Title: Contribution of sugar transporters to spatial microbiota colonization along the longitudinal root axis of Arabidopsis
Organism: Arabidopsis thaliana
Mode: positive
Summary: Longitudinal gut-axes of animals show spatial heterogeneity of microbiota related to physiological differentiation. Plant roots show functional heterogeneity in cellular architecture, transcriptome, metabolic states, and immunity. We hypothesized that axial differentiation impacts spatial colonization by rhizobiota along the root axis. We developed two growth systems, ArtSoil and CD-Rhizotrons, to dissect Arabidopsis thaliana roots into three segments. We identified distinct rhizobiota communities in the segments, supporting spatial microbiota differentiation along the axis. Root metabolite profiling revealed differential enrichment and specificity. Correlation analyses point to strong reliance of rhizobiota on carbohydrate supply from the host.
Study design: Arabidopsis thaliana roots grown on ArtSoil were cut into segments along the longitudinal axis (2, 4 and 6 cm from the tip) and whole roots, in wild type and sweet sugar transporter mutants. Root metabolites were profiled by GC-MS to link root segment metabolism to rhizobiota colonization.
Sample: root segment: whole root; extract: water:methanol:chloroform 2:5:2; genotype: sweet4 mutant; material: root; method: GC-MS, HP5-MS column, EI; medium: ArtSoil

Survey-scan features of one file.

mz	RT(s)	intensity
138.1	1272	2.1e3
341.2	1272	1.4e4
129.0	1272	1.2e4
111.1	1272	1.1e4
357.3	1272	1.0e4
117.0	1272	1.0e4
213.1	1272	8.7e3
145.1	1272	7.3e3
132.0	1272	5.5e3
169.1	1272	5.5e3
109.1	1272	4.4e3
173.0	1272	4.1e3
157.0	1272	3.8e3
228.1	1272	3.6e3
325.2	1272	3.2e3
497.4	1272	3.1e3
210.1	1272	2.1e3
67.0	1272	3.4e3
230.1	1272	2.2e3
99.1	1272	3.9e3
137.0	1272	2.5e3
125.1	1272	2.4e3
167.0	1272	2.4e3
315.0	1272	2.4e3
155.0	1273	2.4e3
156.0	1273	5.3e3
82.1	1273	3.9e3
72.1	1273	2.5e3
110.1	1273	2.2e3
185.1	1273	1.0e4
112.1	1273	4.8e3
324.2	1273	4.1e3
395.3	1273	3.4e3
414.3	1273	3.0e3
332.1	1280	3.7e3
324.1	1281	3.2e3
233.1	1284	4.3e3
179.0	1284	6.7e3
331.1	1284	5.8e3
119.0	1284	5.3e3
137.0	1284	4.6e3
189.0	1284	4.3e3
319.1	1284	3.9e3
332.1	1284	2.8e3
220.1	1284	2.4e3
159.0	1284	2.4e3
173.0	1284	2.3e3
297.1	1288	3.3e3
295.1	1288	1.0e4
342.0	1288	3.6e3
265.0	1288	3.1e3
370.1	1288	2.1e3
429.1	1288	2.1e4
341.0	1288	9.2e3
503.1	1288	8.2e3
431.1	1288	6.8e3
267.0	1288	5.2e3
369.1	1288	4.7e3
504.1	1288	4.4e3
415.0	1288	3.5e3
324.9	1288	2.6e3
401.0	1288	3.4e3
505.1	1288	3.0e3
297.1	1296	4.4e3
239.1	1297	6.9e3
357.1	1297	6.5e3
361.1	1297	6.4e3
189.0	1297	6.2e3
137.0	1297	5.6e3
105.0	1297	4.8e3
257.0	1297	3.9e3
93.0	1297	2.3e3
229.0	1297	2.1e3
243.1	1297	5.0e3
159.0	1297	4.0e3
203.1	1297	3.7e3
332.1	1297	2.2e3
103.0	1297	1.2e4
259.1	1297	2.4e3
157.0	1297	3.2e3
220.0	1297	3.0e3
245.1	1297	2.4e3
169.1	1297	5.5e3
231.1	1297	4.7e3
199.0	1297	3.2e3
291.1	1297	3.1e3
345.1	1297	2.6e3
116.0	1297	2.5e3
246.1	1297	2.2e3
129.0	1298	2.1e4
218.1	1298	1.7e4
305.1	1298	1.0e4
289.1	1298	1.0e4
219.1	1298	7.7e3
293.1	1298	5.3e3
233.1	1298	4.7e3
265.0	1298	4.6e3
143.0	1298	3.8e3
320.1	1298	3.8e3
271.0	1298	3.3e3
273.1	1298	2.4e3
523.2	1298	2.1e3
318.1	1298	1.1e4
433.2	1298	1.1e4
319.1	1298	7.5e3
230.1	1298	6.3e3
343.1	1298	5.2e3
306.1	1298	3.9e3
344.1	1298	2.6e3
171.0	1298	2.6e3
569.3	1298	2.4e3
593.3	1298	2.5e3
227.0	1302	3.2e3
328.0	1316	2.7e3
357.1	1316	2.5e3
201.0	1317	3.8e3
141.0	1317	2.6e3
131.0	1317	1.9e4
155.1	1317	7.5e3
119.0	1317	5.5e3
101.0	1317	5.5e3
163.0	1317	5.0e3
161.0	1317	4.9e3
132.0	1317	4.0e3
145.0	1317	3.7e3
251.0	1317	3.5e3
190.1	1317	3.5e3
301.1	1317	3.4e3
215.1	1317	3.2e3
162.0	1317	3.1e3
175.0	1317	3.1e3
346.1	1317	2.5e3
153.0	1317	2.3e3
319.1	1317	1.8e4
117.0	1317	1.7e4
331.1	1317	1.6e4
232.1	1317	1.6e4
245.1	1317	1.4e4
229.1	1317	1.4e4
231.1	1317	1.2e4
189.0	1317	1.2e4
293.1	1317	1.1e4
157.0	1317	1.0e4
294.1	1317	9.9e3
305.1	1317	9.7e3
235.1	1317	9.6e3
203.1	1317	9.2e3
192.0	1317	8.7e3
143.0	1317	7.5e3
236.1	1317	7.0e3
230.1	1317	6.6e3
233.1	1317	6.0e3
237.1	1317	5.3e3
259.1	1317	5.0e3
252.1	1317	5.0e3
116.0	1317	4.9e3
89.0	1317	4.6e3
247.1	1317	4.2e3
234.0	1317	4.2e3
295.1	1317	4.1e3
345.1	1317	3.8e3
113.0	1317	3.7e3
306.1	1317	3.7e3
109.0	1317	3.5e3
187.1	1317	3.4e3
227.1	1317	3.4e3
317.1	1317	3.2e3
183.0	1317	3.1e3
139.0	1317	2.6e3
199.0	1317	2.5e3
181.0	1317	2.3e3
304.1	1317	2.3e3
242.1	1317	2.2e3
257.1	1317	6.3e3
241.1	1317	5.6e3
291.1	1317	3.9e3
391.2	1317	3.8e3
323.1	1317	3.5e3
289.1	1317	2.7e3
265.1	1320	8.0e3
320.1	1320	3.7e3
230.1	1320	1.3e4
433.2	1320	1.2e4
318.2	1320	1.1e4
319.1	1320	9.5e3
293.1	1320	7.2e3
231.1	1320	6.4e3
306.1	1320	5.6e3
343.1	1320	4.5e3
291.1	1320	4.4e3
307.1	1320	2.8e3
266.1	1320	2.6e3
344.1	1320	2.6e3
304.1	1320	2.1e3
305.1	1320	1.2e4
523.3	1320	3.1e3
415.1	1324	4.3e3
243.1	1329	7.8e3
271.1	1329	7.1e3
229.1	1329	2.9e3
